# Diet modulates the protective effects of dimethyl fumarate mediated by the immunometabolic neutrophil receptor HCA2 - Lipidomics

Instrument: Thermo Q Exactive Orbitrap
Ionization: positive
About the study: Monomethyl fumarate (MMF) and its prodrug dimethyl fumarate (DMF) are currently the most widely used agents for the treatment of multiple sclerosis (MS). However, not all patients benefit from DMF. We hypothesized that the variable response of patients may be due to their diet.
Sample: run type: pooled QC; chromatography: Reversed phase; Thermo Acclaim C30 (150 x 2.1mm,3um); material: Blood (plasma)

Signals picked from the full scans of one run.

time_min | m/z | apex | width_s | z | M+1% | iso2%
18.87 | 1668.3278 | 8.2e5 | 22 | 1 | 108 | 57
18.87 | 806.6965 | 7.2e5 | 10 | - | - | -
18.87 | 805.7021 | 5.9e5 | 10 | - | - | -
18.87 | 1380.2204 | 5.0e5 | 13 | 1 | 125 | -
18.87 | 619.6003 | 4.4e5 | 18 | - | - | -
18.87 | 1328.1907 | 4.3e5 | 13 | - | - | -
18.87 | 889.6892 | 4.0e5 | 10 | - | - | -
18.87 | 863.6734 | 3.3e5 | 10 | - | - | -
18.87 | 862.7467 | 3.0e5 | 10 | - | - | -
18.87 | 784.5829 | 2.2e5 | 40 | - | - | -
18.91 | 963.6817 | 2.9e6 | 12 | 1 | 68 | 30
18.91 | 1013.6972 | 2.9e6 | 10 | 1 | 64 | 44
18.91 | 575.5021 | 1.8e6 | 21 | 1 | 34 | -
18.91 | 633.5780 | 1.7e6 | 12 | 1 | 59 | -
18.91 | 601.5171 | 1.7e6 | 23 | 1 | 52 | -
18.91 | 1542.2862 | 1.3e6 | 12 | 1 | 131 | 63
18.91 | 1020.7975 | 1.3e6 | 10 | 1 | 64 | 19
18.91 | 491.4084 | 1.2e6 | 12 | 1 | 36 | -
18.91 | 659.5932 | 1.2e6 | 15 | 1 | 43 | -
18.91 | 984.7746 | 8.6e5 | 10 | - | - | -
18.91 | 647.5017 | 7.9e5 | 10 | - | - | -
18.91 | 1720.3607 | 6.9e5 | 10 | 1 | 96 | -
18.91 | 551.5004 | 6.2e5 | 18 | - | - | -
18.91 | 1874.4311 | 5.5e5 | 7 | - | - | -
18.91 | 593.5852 | 5.5e5 | 7 | - | - | -
18.91 | 904.7374 | 5.0e5 | 27 | - | - | -
18.91 | 1035.7919 | 4.8e5 | 7 | - | - | -
18.91 | 1033.7942 | 4.6e5 | 7 | - | - | -
18.91 | 983.7795 | 4.3e5 | 12 | - | - | -
18.91 | 1156.8858 | 4.3e5 | 20 | - | - | -
18.91 | 909.6928 | 3.5e5 | 21 | - | - | -
18.91 | 1406.2336 | 3.3e5 | 12 | - | - | -
18.91 | 832.7118 | 2.8e5 | 27 | - | - | -
18.91 | 954.7531 | 2.3e5 | 21 | - | - | -
18.95 | 685.5513 | 4.3e5 | 28 | - | - | -
18.95 | 986.7834 | 2.3e5 | 12 | - | - | -
18.98 | 1568.3021 | 1.6e6 | 10 | 1 | 114 | 56
18.98 | 1594.3187 | 9.5e5 | 12 | 1 | 97 | 60
18.98 | 1796.3952 | 6.1e5 | 10 | 1 | 116 | -
19.03 | 599.5025 | 5.3e6 | 12 | 1 | 41 | -
19.03 | 837.6354 | 4.8e6 | 9 | 1 | 58 | 21
19.03 | 1620.3348 | 3.9e6 | 9 | 1 | 108 | 70
19.03 | 799.6804 | 3.9e6 | 9 | 1 | 54 | 18
19.03 | 858.7273 | 1.7e6 | 14 | 1 | 48 | -
19.03 | 845.7410 | 1.6e6 | 12 | 1 | 34 | -
19.03 | 895.7425 | 1.3e6 | 30 | 1 | 48 | -
19.03 | 857.7328 | 1.1e6 | 12 | - | - | -
19.03 | 711.5677 | 1.0e6 | 12 | - | - | -
19.03 | 1697.3678 | 1.0e6 | 12 | - | - | -
19.03 | 889.6499 | 5.9e5 | 12 | 1 | 47 | -
19.03 | 1671.3513 | 4.4e5 | 21 | - | - | -
19.03 | 660.6647 | 4.3e5 | 9 | 1 | 44 | -
19.03 | 864.7637 | 4.3e5 | 19 | 1 | 57 | -
19.03 | 700.6565 | 4.3e5 | 12 | - | - | -
19.03 | 1025.6248 | 3.7e5 | 9 | - | - | -
19.03 | 1093.6117 | 2.4e5 | 14 | - | - | -
19.07 | 936.7645 | 1.1e6 | 14 | 1 | 70 | -
19.07 | 941.7205 | 7.5e5 | 12 | - | - | -
19.10 | 1351.3714 | 1.9e6 | 7 | 1 | 107 | 88
19.10 | 1350.3714 | 1.3e6 | 9 | - | - | -
19.10 | 1218.3844 | 1.1e6 | 12 | 1 | 70 | 48
19.10 | 1216.3856 | 8.4e5 | 12 | - | - | -
19.10 | 1531.2905 | 2.5e5 | 12 | - | - | -
19.14 | 866.7221 | 7.8e6 | 27 | 1 | 63 | -
19.14 | 726.6595 | 5.2e6 | 12 | 1 | 46 | 14
19.14 | 871.6772 | 4.3e6 | 27 | 1 | 60 | -
19.14 | 752.6751 | 3.6e6 | 12 | 1 | 49 | 16
19.14 | 757.6305 | 2.2e6 | 12 | 1 | 49 | 14
19.14 | 1772.3952 | 1.0e6 | 12 | 1 | 139 | -
19.14 | 1722.3792 | 7.4e5 | 12 | - | - | -
19.14 | 535.4713 | 5.3e5 | 12 | - | - | -
19.14 | 481.4240 | 4.9e5 | 12 | - | - | -
19.14 | 865.6876 | 4.8e5 | 12 | - | - | -
19.14 | 887.6507 | 4.0e5 | 24 | - | - | -
19.14 | 905.7411 | 3.6e5 | 24 | - | - | -
19.14 | 855.7262 | 3.5e5 | 20 | - | - | -
19.14 | 689.5842 | 3.4e5 | 17 | 1 | 54 | -
19.14 | 1106.8705 | 3.3e5 | 20 | - | - | -
19.14 | 859.6779 | 2.8e5 | 20 | - | - | -
19.14 | 507.4394 | 2.7e5 | 10 | - | - | -
19.18 | 840.7062 | 7.6e6 | 12 | 1 | 62 | -
19.18 | 989.6969 | 6.1e6 | 13 | 1 | 71 | 37
19.18 | 845.6615 | 4.0e6 | 12 | 1 | 57 | -
19.18 | 731.6150 | 3.7e6 | 12 | 1 | 49 | 11
19.18 | 1874.4424 | 2.6e6 | 13 | 1 | 137 | 92
19.18 | 1010.7900 | 2.2e6 | 13 | 1 | 65 | 24
19.18 | 1925.4613 | 2.1e6 | 10 | 1 | 72 | -
19.18 | 1009.7947 | 1.3e6 | 13 | - | - | -
19.18 | 509.4556 | 1.1e6 | 12 | 1 | 38 | -
19.18 | 735.5674 | 9.5e5 | 18 | 1 | 57 | 17
19.18 | 930.7526 | 8.7e5 | 17 | 1 | 78 | -
19.18 | 730.6123 | 8.1e5 | 20 | - | - | -
19.18 | 902.7298 | 7.6e5 | 13 | 1 | 44 | -
19.18 | 998.8059 | 7.3e5 | 13 | - | - | -
19.18 | 1041.7125 | 7.2e5 | 10 | 1 | 66 | -
19.18 | 1798.4070 | 7.0e5 | 15 | 1 | 152 | -
19.18 | 1132.8862 | 6.6e5 | 20 | 1 | 87 | 29
19.18 | 621.4866 | 6.5e5 | 25 | 1 | 50 | -
19.18 | 935.7084 | 5.0e5 | 17 | 1 | 58 | -
19.18 | 1177.6852 | 4.5e5 | 8 | - | - | -
